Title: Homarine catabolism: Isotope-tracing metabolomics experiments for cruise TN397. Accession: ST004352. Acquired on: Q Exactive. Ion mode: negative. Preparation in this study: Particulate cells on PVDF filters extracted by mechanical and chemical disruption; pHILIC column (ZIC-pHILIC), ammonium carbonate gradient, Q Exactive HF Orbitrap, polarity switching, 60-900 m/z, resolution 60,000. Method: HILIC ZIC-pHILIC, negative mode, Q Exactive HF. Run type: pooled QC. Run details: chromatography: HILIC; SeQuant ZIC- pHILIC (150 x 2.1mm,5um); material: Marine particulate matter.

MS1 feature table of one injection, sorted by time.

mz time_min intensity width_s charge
153.030 19.17 5.6e4 14 -
165.041 19.17 5.2e4 61 -
141.066 19.17 5.2e4 22 -
114.055 19.17 4.7e4 15 -
124.014 19.17 4.6e4 18 -
110.035 19.18 4.4e5 42 -
214.081 19.18 8.0e4 6 -
119.035 19.18 6.5e4 54 -
207.088 19.18 6.4e4 11 -
200.057 19.18 6.2e4 50 -
230.105 19.18 5.0e4 12 -
228.070 19.18 5.0e4 22 -
133.984 19.20 1.5e5 239 -
123.038 19.20 6.5e4 24 -
127.014 19.20 5.7e4 31 -
61.037 19.23 7.6e4 19 -
107.037 19.24 8.5e4 25 -
213.073 19.24 7.3e4 6 -
96.032 19.24 5.7e4 9 -
155.035 19.26 6.4e4 49 -
92.959 19.26 5.8e4 96 -
115.003 19.27 4.8e4 13 -
199.073 19.27 4.6e4 10 -
167.057 19.27 4.6e4 13 -
107.024 19.29 4.7e5 142 -
124.051 19.29 4.2e5 12 -
61.027 19.29 9.7e4 13 -
123.030 19.29 7.1e4 114 -
92.013 19.29 5.3e4 6 -
112.050 19.29 4.9e4 38 -
112.003 19.29 4.7e4 23 -
111.019 19.31 3.0e5 91 -
61.036 19.31 1.0e5 27 -
176.046 19.31 8.4e4 69 -
168.041 19.31 7.2e4 27 -
125.071 19.32 4.7e4 65 -
86.024 19.34 5.7e5 48 -
162.030 19.34 5.9e4 47 -
68.024 19.34 4.8e4 12 -
136.014 19.34 4.7e4 17 -
214.079 19.34 4.7e4 28 -
139.062 19.34 4.6e4 13 -
61.001 19.35 2.6e5 7 -
100.984 19.35 1.3e5 282 -
66.017 19.35 6.3e4 6 -
146.046 19.35 5.2e4 8 -
61.027 19.37 9.8e4 4 -
132.983 19.38 5.5e5 189 -
61.005 19.38 6.0e4 17 -
256.946 19.38 5.5e4 28 -
124.050 19.40 3.4e5 6 -
164.065 19.40 5.9e4 15 -
150.959 19.40 4.8e4 47 -
171.138 19.41 4.9e4 23 -
135.944 19.46 3.2e5 84 -
137.940 19.48 1.5e5 71 -
92.959 19.51 5.9e4 11 -
215.009 19.51 5.5e4 33 -
98.966 19.54 5.7e5 26 -
122.035 19.55 5.8e5 6 -
176.046 19.61 5.0e4 6 -
99.055 19.63 5.4e4 46 -
112.003 19.65 4.6e4 5 -
214.081 19.66 8.2e4 24 -
61.115 19.68 2.2e5 38 -
208.949 19.68 5.1e4 8 -
207.953 19.68 4.7e4 6 -
92.013 19.68 4.5e4 9 -
126.019 19.69 5.8e4 79 -
205.159 19.71 5.7e4 30 -
228.070 19.72 5.3e4 19 -
97.040 19.74 4.2e5 62 -
109.941 19.75 7.0e4 76 -
61.004 19.75 5.9e4 26 -
199.062 19.78 6.2e4 21 -
168.077 19.78 4.9e4 6 -
89.980 19.80 6.7e4 26 -
115.075 19.81 2.3e5 7 -
61.027 19.81 8.4e4 12 -
68.024 19.81 6.8e4 12 -
91.021 19.83 1.9e5 39 -
61.009 19.83 9.1e4 9 -
115.003 19.83 5.4e4 12 -
173.104 19.85 2.3e5 23 -
80.024 19.85 6.9e4 25 -
204.089 19.85 6.7e4 19 -
165.041 19.85 6.3e4 18 -
112.003 19.85 6.0e4 27 -
176.082 19.85 6.0e4 91 -
121.059 19.85 5.8e4 14 -
123.055 19.86 5.0e5 289 -
124.051 19.86 4.7e5 39 -
152.046 19.86 2.2e5 55 -
185.083 19.86 9.8e4 23 -
213.089 19.86 6.7e4 12 -
164.065 19.86 6.0e4 15 -
102.019 19.86 5.5e4 9 -
229.084 19.86 4.8e4 24 -
93.019 19.88 4.9e4 44 -
111.055 19.89 3.8e5 86 -
135.067 19.89 1.0e5 88 -
119.035 19.89 8.7e4 13 -
207.088 19.89 6.7e4 6 -
155.045 19.89 5.9e4 118 -
149.082 19.89 5.1e4 6 -
211.073 19.89 4.8e4 35 -
108.032 19.89 4.6e4 9 -
97.040 19.91 4.6e5 14 -
138.066 19.91 3.0e5 107 -
84.019 19.91 2.5e5 24 -
96.032 19.91 6.2e4 9 -
101.034 19.92 1.1e5 197 -
180.077 19.92 7.6e4 15 -
131.082 19.92 7.1e4 13 -
61.043 19.92 5.7e4 17 -
215.094 19.92 4.8e4 6 -
156.041 19.92 4.4e4 19 -
110.035 19.94 3.9e5 5 -
112.050 19.94 5.4e4 42 -
99.008 19.94 4.8e4 44 -
131.043 19.94 4.5e4 10 -
125.071 19.95 7.4e4 16 -
66.017 19.95 6.5e4 13 -
92.013 19.95 5.1e4 7 -
255.100 19.95 5.0e4 19 -
86.024 19.97 5.6e5 7 -
61.027 19.98 1.0e5 18 -
156.942 19.98 6.1e4 71 -
136.939 20.00 1.9e5 6 -
61.036 20.02 9.0e4 39 -
61.008 20.02 8.8e4 12 -
114.055 20.02 4.6e4 25 -
91.021 20.03 2.0e5 45 -
213.089 20.05 5.5e4 8 -
182.056 20.06 4.6e4 41 -
115.039 20.08 1.7e5 66 -
156.041 20.08 5.1e4 8 -
88.039 20.08 4.7e4 13 -
98.966 20.09 5.2e5 21 -
203.057 20.11 5.9e4 8 -
118.004 20.11 5.4e4 60 -
218.068 20.11 5.2e4 35 -
171.138 20.14 5.8e4 33 -
180.077 20.16 6.2e4 14 -
167.057 20.16 4.9e4 26 -
97.040 20.17 4.3e5 9 -
89.013 20.17 2.3e5 48 -
232.084 20.17 7.2e4 8 -
164.057 20.17 6.6e4 21 -
164.065 20.17 6.3e4 17 -
61.009 20.20 7.3e4 13 -
141.066 20.20 6.8e4 54 -
93.000 20.22 5.5e4 10 -
61.002 20.27 2.6e5 8 -
94.040 20.27 8.3e4 12 -
123.067 20.27 5.2e4 17 -
61.115 20.28 2.4e5 43 -
103.029 20.28 6.8e4 39 -
226.073 20.28 5.4e4 40 -
134.981 20.30 1.7e5 102 -
61.027 20.30 8.4e4 8 -
96.019 20.30 7.2e4 54 -
121.059 20.30 7.1e4 29 -
112.003 20.30 6.5e4 23 -
199.073 20.30 5.6e4 22 -
228.070 20.30 5.4e4 10 -
164.057 20.30 5.4e4 7 -
168.077 20.30 4.7e4 29 -
177.077 20.31 2.4e5 147 -
213.088 20.31 6.1e4 7 -
104.024 20.33 1.5e5 16 -
214.080 20.33 7.8e4 39 -
93.000 20.33 4.9e4 30 -
61.005 20.33 4.6e4 7 -
96.044 20.34 7.0e4 55 -
167.057 20.37 5.3e4 32 -
87.008 20.39 2.0e5 157 -
147.055 20.39 7.3e4 36 -
61.043 20.39 5.3e4 8 -
213.089 20.39 5.1e4 7 -
232.084 20.39 5.1e4 14 -
136.014 20.39 5.0e4 6 -
230.105 20.39 4.9e4 13 -
146.071 20.41 2.0e5 115 -
164.082 20.41 9.7e4 22 -
228.089 20.41 9.0e4 61 -
156.056 20.41 8.5e4 6 -
210.078 20.41 8.3e4 18 -
200.094 20.41 7.9e4 32 -
225.089 20.41 7.7e4 15 -
158.071 20.41 7.3e4 55 -
203.093 20.41 7.2e4 44 -
153.066 20.41 6.5e4 7 -
112.051 20.41 6.0e4 13 -
188.954 20.41 5.3e4 9 -
255.100 20.41 4.6e4 22 -
121.051 20.42 5.7e5 157 -
133.051 20.42 5.1e5 41 -
124.051 20.42 5.0e5 27 -
121.040 20.42 3.8e5 133 -
116.024 20.42 3.0e5 60 -
119.024 20.42 2.7e5 141 -
144.056 20.42 2.4e5 15 -
172.062 20.42 1.8e5 23 -
202.073 20.42 1.6e5 21 -
188.057 20.42 1.2e5 7 -
147.030 20.42 1.1e5 7 -
115.029 20.42 8.5e4 58 -
93.045 20.42 8.5e4 116 -
183.067 20.42 8.4e4 22 -
95.060 20.42 7.9e4 74 -
143.035 20.42 7.5e4 29 -
165.041 20.42 5.6e4 48 -
228.070 20.42 5.6e4 16 -
217.073 20.42 5.6e4 11 -
114.055 20.42 4.9e4 43 -
107.024 20.44 5.6e5 89 1
130.040 20.44 5.6e5 190 1
150.066 20.44 4.7e5 180 -
159.067 20.44 3.9e5 170 -
175.062 20.44 3.8e5 133 -
147.067 20.44 3.3e5 77 -
125.035 20.44 3.2e5 75 -
162.066 20.44 3.1e5 295 -
137.035 20.44 2.5e5 180 -
187.062 20.44 2.4e5 51 -
76.003 20.44 2.3e5 35 -
146.035 20.44 2.2e5 54 -
173.046 20.44 2.1e5 22 -
120.019 20.44 2.1e5 22 -
94.003 20.44 1.7e5 81 -
135.055 20.44 1.6e5 84 -
127.050 20.44 1.5e5 49 -
117.020 20.44 1.5e5 22 -
108.039 20.44 1.4e5 15 -
201.078 20.44 1.3e5 32 -
158.046 20.44 1.2e5 14 -
184.062 20.44 1.1e5 14 -
151.062 20.44 1.1e5 28 -
176.046 20.44 1.1e5 5 -
160.062 20.44 1.1e5 30 -
161.082 20.44 1.0e5 56 -
199.062 20.44 9.0e4 22 -
115.014 20.44 8.9e4 16 -
200.057 20.44 8.0e4 24 -
158.035 20.44 7.9e4 18 -
80.024 20.44 6.8e4 37 -
68.024 20.44 6.6e4 25 -
148.062 20.44 6.3e4 20 -
182.056 20.44 6.2e4 10 -
155.035 20.44 6.1e4 44 -
92.959 20.44 6.0e4 35 -
172.051 20.44 6.0e4 13 -
153.030 20.44 5.6e4 54 -
185.046 20.44 5.3e4 47 -
109.003 20.44 5.0e4 21 -
207.088 20.44 4.9e4 17 -
170.046 20.44 4.8e4 14 -
188.094 20.44 4.5e4 13 -
98.966 20.45 5.5e5 39 -
148.961 20.45 3.2e5 289 -
110.043 20.45 1.6e5 190 -
61.036 20.45 1.2e5 13 -
132.019 20.45 9.1e4 67 -
174.078 20.45 8.7e4 22 -
85.003 20.45 7.1e4 84 -
272.924 20.45 4.7e4 11 -
211.073 20.45 4.7e4 19 -
241.084 20.47 4.4e4 20 -
219.088 20.48 4.6e4 26 -
122.024 20.52 5.8e4 40 -
68.024 20.55 4.9e4 7 -
61.017 20.56 5.2e5 7 -
103.039 20.56 4.6e4 12 -
92.013 20.58 6.0e4 34 -
144.019 20.61 4.5e4 6 -
61.027 20.64 8.4e4 22 -
217.073 20.64 4.4e4 9 -
61.001 20.66 5.3e5 36 -
107.037 20.66 7.7e4 19 -
283.264 20.66 6.9e4 28 -
222.930 20.66 5.9e4 25 -
131.043 20.66 4.7e4 13 -
182.056 20.70 6.0e4 7 -
93.019 20.70 4.6e4 43 -
88.039 20.70 4.6e4 26 -
135.038 20.75 4.5e4 33 -
61.017 20.77 4.6e5 9 -
124.059 20.77 6.3e4 9 -
124.051 20.78 4.7e5 44 -
219.088 20.78 5.1e4 6 -
76.990 20.80 4.1e5 204 -
115.005 20.80 6.9e4 31 -
123.038 20.80 6.1e4 83 -
146.046 20.80 4.7e4 34 -
108.032 20.80 4.7e4 14 -
172.051 20.84 5.3e4 52 -
132.983 20.86 5.0e5 9 -
129.030 20.87 1.2e5 29 -
164.065 20.87 5.1e4 19 -
165.077 20.89 1.2e5 27 -
214.081 20.89 6.8e4 14 -
185.046 20.89 5.0e4 15 -
168.077 20.89 4.8e4 11 -
126.019 20.89 4.7e4 11 -
192.077 20.89 4.6e4 8 -
170.046 20.92 5.3e4 7 -
172.007 20.92 4.6e4 15 -
133.984 20.94 1.7e5 49 -
61.017 20.95 4.7e5 9 -
61.009 20.95 1.2e5 7 -
207.088 20.95 6.0e4 26 -
94.040 20.97 9.0e4 61 -
61.043 20.97 6.6e4 6 -
217.073 20.97 5.7e4 29 -
99.008 20.98 6.1e4 25 -
283.264 20.98 4.9e4 10 -
113.023 21.00 4.5e4 29 -
132.983 21.01 5.2e5 15 -
107.037 21.03 7.9e4 7 -
213.073 21.09 7.8e4 5 -
102.018 21.09 5.6e4 14 -
156.942 21.09 5.0e4 43 -
164.939 21.09 4.8e4 19 -
134.981 21.11 1.7e5 14 -
61.027 21.11 9.8e4 44 -
149.962 21.11 6.1e4 145 -
132.039 21.11 4.7e4 14 -
98.966 21.14 5.3e5 121 -
61.009 21.15 1.3e5 10 -
205.159 21.15 4.9e4 7 -
117.018 21.17 9.1e4 10 -
214.081 21.17 7.9e4 8 -
213.089 21.17 5.4e4 6 -
89.013 21.18 2.4e5 48 -
142.040 21.18 9.0e4 20 -
196.062 21.18 7.9e4 23 -
93.019 21.18 5.7e4 45 -
230.105 21.18 4.9e4 12 -
176.065 21.18 4.6e4 21 -
118.040 21.20 4.5e5 149 -
133.051 21.20 4.0e5 135 -
113.035 21.20 2.4e5 130 -
180.077 21.20 7.3e4 30 -
168.077 21.20 5.9e4 27 -
190.062 21.20 5.7e4 86 -
114.055 21.20 4.8e4 21 -
155.045 21.20 4.7e4 26 -
107.060 21.20 4.4e4 8 -
61.036 21.21 1.1e5 32 -
61.009 21.21 1.1e5 4 -
61.037 21.21 7.2e4 11 -
208.950 21.21 4.6e4 59 -
61.001 21.23 4.5e5 6 -
61.222 21.26 4.7e4 6 -
164.057 21.31 5.9e4 7 -
182.056 21.31 5.0e4 13 -
156.041 21.31 4.5e4 7 -
167.057 21.32 5.9e4 21 -
241.084 21.32 5.0e4 7 -
226.896 21.32 4.6e4 15 -
129.091 21.37 1.1e5 219 -
283.264 21.37 5.7e4 36 -
133.984 21.38 1.6e5 45 -
92.032 21.38 1.2e5 52 -
93.000 21.38 5.6e4 74 -
256.947 21.38 4.6e4 13 -
98.024 21.40 4.7e5 184 -
216.089 21.40 1.4e5 17 -
171.138 21.40 5.4e4 29 -
96.027 21.40 5.0e4 6 -
158.054 21.40 4.9e4 8 -
170.047 21.40 4.6e4 17 -
61.027 21.41 7.7e4 24 -
68.024 21.41 4.9e4 11 -
132.983 21.43 5.5e5 33 -
103.029 21.43 5.0e4 6 -
185.046 21.43 4.4e4 58 -
92.959 21.45 4.7e4 31 -
61.115 21.48 2.3e5 65 -
139.014 21.48 4.8e4 26 -
114.019 21.49 2.3e5 216 -
126.019 21.49 6.1e4 46 -
99.008 21.49 5.4e4 20 -
61.017 21.54 3.2e5 5 -
118.004 21.54 5.2e4 14 -
89.013 21.55 2.4e5 37 -
61.002 21.57 1.8e5 5 -
207.088 21.57 5.0e4 29 -
141.066 21.58 6.0e4 24 -
164.065 21.58 4.5e4 29 -
174.067 21.62 1.0e5 11 -
88.987 21.62 9.0e4 12 -
229.084 21.62 4.9e4 32 -
170.046 21.62 4.8e4 9 -
106.016 21.62 4.4e4 16 -
111.055 21.63 4.7e5 168 -
61.009 21.63 1.4e5 11 -
94.040 21.63 7.7e4 28 -
146.046 21.63 6.3e4 31 -
